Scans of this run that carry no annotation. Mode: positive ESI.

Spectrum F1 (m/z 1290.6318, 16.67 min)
637.305 100
654.330 38
659.289 5
1273.602 11
1290.628 17

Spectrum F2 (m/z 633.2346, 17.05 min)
337.024 6
498.204 27
546.226 30
633.233 100

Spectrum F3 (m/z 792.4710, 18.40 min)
91.039 20
184.073 100
515.260 63
517.278 70

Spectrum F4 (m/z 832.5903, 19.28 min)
104.107 77
178.107 5
276.145 9
746.521 16
832.591 100

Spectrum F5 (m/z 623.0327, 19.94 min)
105.069 100
331.955 22
393.970 28
540.007 54

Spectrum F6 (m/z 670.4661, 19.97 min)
83.048 3
105.069 100
129.055 9
625.409 11
670.468 24

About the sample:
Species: Symbiodiniaceae
Acquired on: impact II
Preparation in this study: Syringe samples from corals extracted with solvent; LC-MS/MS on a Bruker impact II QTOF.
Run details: material: cultured algae
Data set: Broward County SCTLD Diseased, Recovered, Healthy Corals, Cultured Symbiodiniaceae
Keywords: Stony Coral Tissue Loss Disease, Montastraea cavernosa, Cultured Symbiodiniaceae, Field Corals, Corals, Broward County
